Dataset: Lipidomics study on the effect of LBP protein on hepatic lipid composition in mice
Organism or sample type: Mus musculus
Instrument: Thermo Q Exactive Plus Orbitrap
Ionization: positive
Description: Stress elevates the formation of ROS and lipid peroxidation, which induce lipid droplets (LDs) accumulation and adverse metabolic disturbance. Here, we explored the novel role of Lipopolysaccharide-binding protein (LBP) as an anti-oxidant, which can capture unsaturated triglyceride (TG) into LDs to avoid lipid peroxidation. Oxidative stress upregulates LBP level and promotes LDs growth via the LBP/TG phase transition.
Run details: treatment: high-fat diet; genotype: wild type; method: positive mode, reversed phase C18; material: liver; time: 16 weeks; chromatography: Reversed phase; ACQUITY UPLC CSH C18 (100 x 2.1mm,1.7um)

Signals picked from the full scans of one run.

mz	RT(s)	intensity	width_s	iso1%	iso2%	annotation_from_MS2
764.5256	542	2.4e8	6	46	13	PE 38:6, C43H74NO8P [M+H]+
887.5672	542	4.6e7	6	51	17
1546.0891	542	1.9e7	6	93	50
1651.0826	542	7.2e6	6	111	63
1528.0429	542	3.1e6	5	127	-
932.6253	542	2.3e6	9	59	-
729.5919	542	1.9e6	4	-	-	C41H82N2O6P+
782.5721	543	2.9e9	8	49	13
904.5937	543	1.4e8	6	54	17
1564.1356	543	9.0e7	6	102	54
627.5374	543	8.7e7	6	50	10
1669.1313	543	9.1e6	6	98	59
301.5428	543	3.7e6	8	-	-
341.3059	543	2.2e6	8	-	-
623.5052	543	2.1e6	5	-	-	C41H68O5 [M+H-H2O]+
1775.1298	543	2.0e6	5	-	-
301.5487	544	3.3e6	10	-	-
1590.1506	546	1.2e7	6	101	52
910.5528	546	2.5e6	12	-	-
820.5874	547	6.6e6	6	52	-	C47H83NO8P+
1573.1095	547	2.1e6	5	54	-
924.2744	547	2.0e6	4	-	-
808.5876	548	4.6e8	8	52	15
790.5408	548	5.2e7	6	53	14	PE 40:7, C45H76NO8P [M+H]+
466.5363	548	8.2e6	5	34	-
1616.1690	548	5.1e6	6	101	-
202.1435	548	4.9e6	6	14	-
202.1496	548	3.2e6	6	16	-
1598.1188	548	2.3e6	5	89	-
830.5695	549	3.2e7	5	54	-
846.5442	549	3.7e6	5	50	-
202.3943	549	2.4e6	8	-	-
1566.1521	552	7.7e6	6	95	44
540.5367	552	4.0e6	5	-	-
577.5215	552	3.6e6	7	41	-	C37H70O5 [M+H-H2O]+
766.5634	552	2.9e6	6	44	-
603.5375	552	2.8e6	6	-	-
834.5309	552	2.1e6	14	-	-
812.5468	553	3.0e7	7	50	15
781.5574	553	2.4e7	10	-	-
880.5948	553	3.4e6	7	47	-	PI 36:2, C45H83O13P [M+NH4]+
758.5723	554	2.5e9	6	47	12	C42H81NO8P+
1516.1357	554	1.0e8	6	95	46
1570.1056	554	2.8e6	6	84	-
301.5473	554	2.7e6	4	-	-
1538.1165	556	7.9e6	7	86	-
769.5641	556	3.2e6	7	97	-
1538.6179	556	2.0e6	6	74	-
780.5542	557	5.0e7	10	-	-	C42H80NO8P [M+Na]+
301.5424	557	5.0e6	7	-	-
1159.3373	557	3.9e6	7	111	-
1542.1487	558	6.1e6	10	94	38
796.5286	558	4.1e6	11	45	-
781.0571	558	3.6e6	10	-	-
848.5431	558	2.5e6	12	56	-
820.5885	559	1.1e7	6	53	15	C47H82NO8P [M+H]+
1565.1375	559	2.5e6	4	-	-
794.0620	559	1.8e6	5	62	-
784.5878	560	3.3e8	8	49	14
806.5704	560	2.9e7	8	51	-
705.5936	560	5.8e6	6	39	13	C39H82N2O6P+
822.5439	560	2.9e6	8	48	23
1569.1711	560	2.3e6	5	-	-
1524.1048	562	3.3e6	5	89	48
1546.0863	562	1.8e6	5	105	-
740.5257	563	1.1e8	7	47	12	PE 36:4, C41H74NO8P [M+H]+
762.5076	563	1.3e7	8	45	-	C41H74NNaO8P+
1480.0416	563	3.3e6	5	90	48
792.5929	564	1.9e6	8	49	-	PC O-38:6, C46H82NO7P [M+H]+
766.5415	568	1.2e8	5	47	14	PE 38:5, C43H76NO8P [M+H]+
788.5224	568	1.4e7	6	51	14
796.5885	568	1.4e7	6	48	13	C45H83NO8P+
720.5576	568	3.3e6	5	49	-	C39H79NO8P+
1532.0741	568	3.0e6	5	103	63
818.6099	568	2.2e6	5	49	-
810.5066	568	2.1e6	8	52	-
830.5702	570	1.4e7	6	52	-
717.5936	570	2.0e6	5	53	-	C40H81N2O6P [M+H]+
808.5879	571	1.4e8	6	51	-
906.6102	571	7.3e6	6	50	17	PI 38:3, C47H85O13P [M+NH4]+
629.5538	571	5.1e6	6	46	12
889.5833	571	2.6e6	6	52	-
911.5657	571	2.2e6	6	53	20	C47H85NaO13P+
1568.1700	572	4.2e6	6	91	48
784.5885	574	4.1e8	6	48	13
806.5705	574	4.3e7	8	50	-
822.5442	574	4.3e6	8	50	20
766.5777	574	4.1e6	7	55	-	C44H81NO7P+
874.5577	574	3.1e6	7	45	13
807.0720	574	2.9e6	5	25	-
1590.1514	574	1.8e6	5	109	-
716.5259	575	2.7e7	7	46	11	PE 34:2, C39H74NO8P [M+H]+
746.5731	575	1.3e7	7	42	12	C41H80NO8P [M+H]+
738.5079	575	5.0e6	7	45	-	C39H74NO8P [M+Na]+
748.5306	575	3.5e6	7	51	-
834.6035	576	1.1e7	8	56	15	PC 40:6, C48H84NO8P [M+H]+
856.5862	576	2.2e6	7	49	-	C48H84NNaO8P+
810.6038	579	4.5e7	8	52	14	C46H84NO8P [M+H]+
796.5885	579	2.4e7	5	49	14	C45H83NO8P+
832.5862	579	9.0e6	8	49	-	C46H84NO8P [M+Na]+
818.5706	579	4.8e6	7	51	18
742.5417	580	2.8e7	7	46	12	PE 36:3, C41H76NO8P [M+H]+
772.5888	580	7.8e6	8	50	16	C43H82NO8P [M+H]+
764.5240	581	6.0e6	7	47	-	C41H76NO8P [M+Na]+
768.5938	586	5.8e6	7	49	12	C44H83NO7P+
794.6092	590	7.5e6	7	50	10	C46H84NO7P [M+H]+
788.5231	590	3.7e6	7	47	-
772.5882	591	1.8e7	7	47	13	C43H82NO8P [M+H]+
766.5417	591	1.7e7	7	45	-	PE 38:5, C43H76NO8P [M+H]+
794.5698	591	3.1e6	7	47	-
742.5416	592	4.6e6	7	48	-
832.5871	592	3.6e6	8	58	-	C46H84NO8P [M+Na]+
906.6094	592	2.4e6	7	46	18	PI 38:3, C47H85O13P [M+NH4]+
629.5538	592	2.0e6	7	43	-
834.6039	594	3.0e8	5	54	16	C48H84NO8P [M+H]+
856.5855	594	4.6e7	7	51	14
810.6038	594	2.6e7	7	52	15	C46H84NO8P [M+H]+
872.5596	594	5.2e6	7	54	28
924.5732	594	4.5e6	7	52	16
857.0874	594	3.5e6	5	30	-
208.6475	594	3.0e6	7	15	-
1668.2000	594	2.3e6	5	92	-
208.6539	594	2.2e6	5	18	-
1690.1832	594	2.1e6	5	105	71
860.6198	595	4.7e6	7	56	18
724.5310	596	8.5e6	7	46	11
792.5568	596	2.9e6	7	44	-	PE 40:6, C45H78NO8P [M+H]+
746.5132	596	2.4e6	7	45	12
754.5418	599	3.4e6	7	47	-	PE 37:4, C42H76NO8P [M+H]+
768.5571	599	3.3e6	7	-	-
687.4995	601	2.0e6	7	52	-
750.5465	601	1.9e6	8	49	13
772.5284	603	3.7e6	7	42	14
734.5730	605	1.8e8	7	45	11
756.5549	605	2.9e7	7	44	-
824.5427	605	4.6e6	7	48	14
753.5921	606	4.2e6	5	44	-
769.5617	606	2.3e6	5	64	-
731.6102	607	2.2e7	7	45	10	C41H84N2O6P+
850.5579	607	5.9e6	5	46	-
782.5701	609	6.9e7	6	47	12	C42H82NNaO8P+
610.1873	609	1.6e7	5	52	39
1542.1507	609	9.4e6	6	104	55
783.0717	609	5.7e6	6	-	-
1162.3622	609	5.1e6	8	154	-
798.5435	609	4.8e6	8	46	21
798.6042	609	4.3e6	5	53	-	C45H84NO8P [M+H]+
1163.8680	609	2.6e6	5	-	-
1494.1521	609	2.1e6	5	85	47
1520.1678	610	6.1e7	6	92	48
771.5777	610	4.3e6	6	74	-
1151.3667	610	1.9e6	5	-	-
760.5883	611	1.8e9	6	46	12	C42H82NO8P [M+H]+
760.2089	611	2.6e6	5	71	-
1570.1835	612	3.8e7	6	95	54
1552.1372	612	5.2e6	5	97	41
1592.1649	612	2.8e6	6	148	60
810.6037	614	1.2e9	6	52	15	C46H84NO8P [M+H]+
792.5571	614	6.2e7	8	52	14	PE 40:6, C45H78NO8P [M+H]+
202.6476	614	1.3e7	6	15	-
202.6536	614	8.3e6	6	14	-
202.8983	614	6.5e6	6	-	-
1602.1519	614	4.4e6	5	112	68
202.9044	614	4.1e6	6	-	-
796.5858	614	2.5e6	5	89	-
768.5562	614	2.4e6	8	-	-
836.6195	615	2.7e7	6	53	17
1620.1992	615	2.6e7	6	97	54
1596.1987	615	4.2e6	6	116	61
1642.1802	615	2.8e6	6	129	69
811.5359	615	2.7e6	5	-	-
814.5385	615	2.3e6	8	53	-
807.5777	615	1.8e6	11	73	-
832.5858	616	4.0e7	8	50	-	C46H84NO8P [M+Na]+
833.0876	616	3.3e6	5	-	-
848.5597	618	3.5e6	9	49	-
900.5719	618	2.7e6	6	58	15
494.5681	620	1.6e7	7	37	7
560.5036	621	5.6e6	6	34	-
538.5219	621	4.3e6	7	38	-	Cer 34:1;O2, C34H67NO3 [M+H]+
520.5113	621	2.9e6	7	35	-	Cer 34:1;O2, C34H67NO3 [M+H-H2O]+
663.4992	621	2.4e6	6	-	-
658.5437	621	2.0e6	7	50	-
768.5575	623	2.0e6	7	-	-
876.5737	624	6.4e6	9	46	-
786.6041	626	9.9e8	7	49	14	C44H85NO8P+
808.5857	626	6.8e7	9	49	-
1572.1997	626	2.2e7	7	105	57
813.6220	626	8.0e6	7	30	5
1594.1821	626	7.4e6	7	116	73
809.0871	626	6.4e6	8	22	-
824.5599	626	5.8e6	11	48	16	C44H84KNO8P+
663.4571	627	2.5e7	7	41	9
764.5778	627	1.5e7	8	54	14
680.4836	627	1.1e7	8	50	13
708.5155	627	1.0e7	8	50	14
750.5623	627	9.6e6	8	48	10
1201.3857	627	4.4e6	7	145	-
797.5926	627	3.8e6	7	82	-
1594.6804	627	2.1e6	7	60	-
718.5417	631	1.2e7	7	48	11	PE 34:1, C39H76NO8P [M+H]+
740.5237	631	2.1e6	5	51	-	C39H76NNaO8P+
790.5385	633	2.6e7	8	46	13
1554.1530	633	2.0e6	6	87	35
768.5572	635	3.3e8	7	49	13
1536.1055	635	2.3e7	5	98	50
1558.0871	635	6.4e6	7	105	56
774.6036	635	5.5e6	5	44	15
794.5728	635	5.2e6	7	51	-	PE 40:5, C45H80NO8P [M+H]+
627.5381	635	3.0e6	7	39	7
806.5120	635	2.8e6	8	44	-
733.6256	635	2.3e6	5	38	-	C41H85N2O6P [M+H]+
869.6774	635	2.2e6	7	52	21
824.6198	636	3.6e6	7	41	12	C47H87NO8P+
796.6246	636	2.4e6	5	61	-
820.6241	636	2.1e6	7	60	28	C48H86NO7P [M+H]+
812.5213	638	3.0e6	11	48	12
639.4992	640	7.3e6	5	44	11
634.5440	640	4.7e6	5	43	12
655.4732	640	2.4e6	5	49	11
836.6188	641	2.5e7	8	51	16
858.6020	641	6.2e6	7	53	17
902.5897	643	2.4e6	7	55	19	C49H86NNaO10P+
812.6197	644	1.3e8	5	51	15	C46H87NO8P+
834.6015	644	2.5e7	8	52	-
850.5758	644	3.1e6	8	52	22
745.6231	644	2.2e6	7	49	11	C42H85N2O6P [M+H]+
1456.8935	645	4.5e6	7	92	40
744.5570	647	3.9e7	7	46	12
774.6037	647	9.4e6	7	48	15
766.5390	647	8.5e6	7	41	-
1478.8752	647	4.0e6	7	86	39
776.5617	647	3.2e6	5	50	-	C45H79NO7P+
720.5938	648	3.8e6	7	46	13	C40H83NO7P+
752.5621	648	2.4e6	7	49	14
788.5212	648	1.9e6	7	45	-
824.6198	649	4.5e6	7	55	14	C47H86NO8P [M+H]+
746.6098	652	5.2e6	8	49	12
663.4997	655	3.9e6	7	45	-
658.5447	655	2.2e6	7	45	-	DG 38:6, C41H68O5 [M+NH4]+
689.5156	658	3.2e6	8	48	13
684.5605	658	2.0e6	8	50	19	DG 40:7, C43H70O5 [M+NH4]+
796.6256	658	1.9e6	8	50	12
794.5738	661	5.6e6	7	51	14	PE 40:5, C45H80NO8P [M+H]+
800.6207	662	3.7e6	7	49	13	C45H86NO8P [M+H]+
770.5738	663	6.2e6	7	46	13	PE 38:3, C43H80NO8P [M+H]+
838.6365	663	5.7e6	8	56	17
812.6205	666	4.4e6	7	49	14	C46H87NO8P+
684.2070	668	1.6e7	7	66	50
752.5630	669	7.6e6	7	48	12
774.5449	669	2.5e6	7	48	12
762.6049	676	2.2e7	7	48	13	C42H84NO8P [M+H]+
876.8054	676	6.3e6	6	57	26
784.5872	676	5.4e6	6	45	-
760.5895	676	3.7e6	6	-	-	C42H82NO8P [M+H]+
639.4995	677	3.8e6	7	44	11
785.6574	679	6.4e6	7	49	13	C45H90N2O6P+
665.5153	679	4.5e6	7	44	10	C41H70O5 [M+Na]+
807.6388	679	2.3e6	7	51	13
759.6409	680	2.1e7	7	51	13	C43H88N2O6P+
781.6239	680	7.2e6	7	49	13	C43H87N2O6P [M+Na]+
660.5597	680	3.7e6	8	47	12	DG 38:5, C41H70O5 [M+NH4]+
788.6198	681	1.7e8	7	49	14	C44H86NO8P [M+H]+
810.6015	681	3.5e7	7	50	14
878.5896	681	4.1e6	8	53	16	C47H86NNaO10P+
826.5754	681	3.6e6	7	45	16	C44H86KNO8P+
838.6352	683	5.7e6	7	53	16
796.5871	683	3.7e6	7	56	19	PE 40:4, C45H82NO8P [M+H]+
811.6714	686	5.7e6	8	54	15	C47H92N2O6P+
833.6543	686	2.0e6	7	57	14	C47H91N2O6P [M+Na]+
814.6359	688	6.8e6	8	48	14	C46H88NO8P [M+H]+
785.6574	690	3.8e6	8	49	12	C45H89N2O6P [M+H]+
522.6000	691	1.1e7	7	41	8
631.4735	692	5.1e6	7	41	12
615.4991	694	2.5e7	7	41	9
610.5443	694	9.6e6	7	40	10
641.5148	698	3.5e7	7	42	10
636.5601	698	1.9e7	7	45	10	DG 36:3, C39H70O5 [M+NH4]+
657.4890	698	7.1e6	8	44	16
746.5736	702	6.6e6	7	45	11
768.5557	702	2.2e6	7	46	14
799.6737	712	3.2e6	8	50	13	C46H92N2O6P+
667.5317	713	1.9e6	6	44	10	C41H72O5 [M+Na]+
773.6579	716	5.2e6	7	48	14	C44H89N2O6P [M+H]+
480.5166	726	4.2e6	6	34	6
758.2261	731	1.4e7	6	71	59
816.6512	744	1.9e6	11	50	15	PC 38:1, C46H90NO8P [M+H]+
813.6881	745	4.6e7	8	53	15	C47H94N2O6P+
835.6698	745	2.0e7	7	51	15	C47H93N2NaO6P+
903.6583	745	2.1e6	7	50	13
667.5307	748	3.6e6	7	43	11
662.5753	748	2.0e6	7	50	-	DG 38:4, C41H72O5 [M+NH4]+
787.6720	749	9.1e7	7	51	14
809.6539	749	3.9e7	5	52	13
617.5144	749	2.0e7	5	40	8
612.5593	749	4.8e6	7	42	10	DG 34:1, C37H70O5 [M+NH4]+
633.4888	749	3.1e6	7	43	12
877.6422	749	2.5e6	7	53	14
825.6276	749	2.3e6	5	47	27
643.5303	754	3.0e7	7	43	10
638.5751	754	1.3e7	7	42	10	DG 36:2, C39H72O5 [M+NH4]+
659.5045	754	5.3e6	7	43	13
339.2907	754	2.0e6	8	24	-	C21H39O3+
616.5676	767	2.5e6	6	42	10
806.6523	773	4.4e6	7	51	14
784.6704	773	2.3e6	7	54	14	HexCer 40:1;O2, C46H89NO8 [M+H]+
801.6887	783	1.4e7	7	51	14
823.6707	783	4.3e6	7	51	14
832.2448	787	9.1e6	7	-	-
833.2453	787	7.9e6	7	82	41
771.6152	788	2.1e6	14	-	-
508.5477	798	9.4e6	7	38	7
647.4626	805	1.1e7	7	46	11
815.7042	815	2.3e7	7	53	14	C47H96N2O6P+
837.6861	815	7.6e6	7	51	13
645.5465	815	2.7e6	7	44	10
670.6147	827	8.2e6	7	46	11
648.6327	827	5.6e6	7	45	11	Cer 42:2;O2, C42H81NO3 [M+H]+
630.6218	827	2.2e6	7	47	10	Cer 42:2;O2, C42H81NO3 [M+H-H2O]+
644.5987	833	1.0e7	7	44	10	C40H79NNaO3+
622.6166	833	7.6e6	6	45	11	Cer 40:1;O2, C40H79NO3 [M+H]+
604.6059	833	3.1e6	7	47	10	Cer 40:1;O2, C40H79NO3 [M+H-H2O]+
906.2636	834	7.5e6	7	87	78
933.2745	835	1.9e6	7	88	86
269.2275	845	1.7e7	7	22	2
536.5791	863	7.6e6	6	40	8
658.6144	863	3.1e6	7	45	11
636.6325	863	2.0e6	7	49	12	Cer 41:1;O2, C41H81NO3 [M+H]+
980.2834	877	6.5e6	7	95	86
672.6303	889	5.4e6	7	48	11
650.6483	889	3.9e6	7	48	11	Cer 42:1;O2, C42H83NO3 [M+H]+
817.6144	896	6.3e6	7	57	19
795.6327	896	2.0e6	7	59	20
812.6594	898	5.3e6	7	60	19
269.2275	907	2.1e6	7	20	-
1055.3031	910	6.9e6	5	96	61
1054.3026	910	6.5e6	5	-	-
1467.0113	925	9.5e6	7	90	43
599.5062	925	7.7e6	7	42	8
1471.9654	925	4.0e6	5	91	46
1449.9848	925	2.5e6	7	90	44
1128.3217	935	6.0e6	5	113	-
533.5290	935	1.8e6	5	34	-
1469.0273	946	4.7e6	7	90	45
599.5064	946	2.4e6	7	41	-
601.5223	946	2.2e6	7	39	10
1473.9817	946	2.2e6	7	95	39
1202.3405	954	4.6e6	4	118	-
718.8200	961	1.9e6	6	54	-
894.7586	965	3.5e6	13	64	-
899.7136	965	2.3e6	15	64	-
944.7745	965	1.9e6	6	77	-
844.7424	967	3.6e6	11	61	22	TG 50:4, C53H94O6 [M+NH4]+
849.6978	967	2.4e6	11	60	17	C53H94NaO6+
1277.3582	971	5.3e6	6	105	77
1276.3575	971	4.1e6	6	-	-
920.7730	974	2.1e7	5	67	-
925.7285	974	1.2e7	5	66	-
948.8015	974	4.0e6	7	56	-
941.7023	974	2.1e6	5	63	-
870.7576	975	1.3e7	11	64	20
875.7129	975	7.5e6	14	59	19
946.7888	975	4.9e6	7	80	-
951.7448	975	2.9e6	7	61	-
896.7739	984	4.9e7	6	64	-
901.7286	984	2.1e7	7	64	-
923.7920	984	1.7e7	6	67	-
927.7445	984	1.1e7	6	67	21
1351.3779	984	4.0e6	4	111	89
917.7031	984	3.3e6	6	61	24
1350.3775	985	2.9e6	4	-	-
825.6977	986	4.4e6	7	59	18
794.7263	986	2.6e6	7	55	24
851.7127	988	2.7e7	6	58	18	C53H96O6 [M+Na]+
820.7420	988	1.2e7	7	58	17	TG 48:2, C51H94O6 [M+NH4]+
867.6871	988	3.1e6	6	66	-
846.7577	989	7.8e7	6	59	20
916.8364	989	3.1e6	6	59	19
930.8508	989	2.8e6	6	74	24	C59H112NO6+
872.7735	990	2.3e8	6	61	21
877.7281	990	5.3e7	6	60	19
942.8521	990	6.5e6	5	57	21
956.8675	990	6.3e6	6	73	25
893.7028	990	5.5e6	6	66	25
1732.4673	990	3.0e6	5	105	70
218.1899	990	2.7e6	6	20	-
746.8507	990	1.8e6	5	59	-
898.7887	992	6.6e7	8	67	-
928.8309	992	3.0e6	8	48	-
948.8049	993	9.2e6	9	75	-
953.7606	993	3.6e6	6	59	-
922.7890	994	6.1e7	6	65	-
927.7444	994	2.0e7	6	64	-
950.8181	994	9.0e6	6	-	-
943.7190	994	2.8e6	6	66	-
901.7299	994	2.7e6	5	63	-
1424.3953	996	2.0e6	4	120	-
834.7582	998	2.0e6	7	61	17	TG 49:2, C52H96O6 [M+NH4]+
860.7737	1000	1.1e7	5	60	20	TG 51:3, C54H98O6 [M+NH4]+
886.7897	1000	5.2e6	7	66	-	TG 53:4, C56H100O6 [M+NH4]+
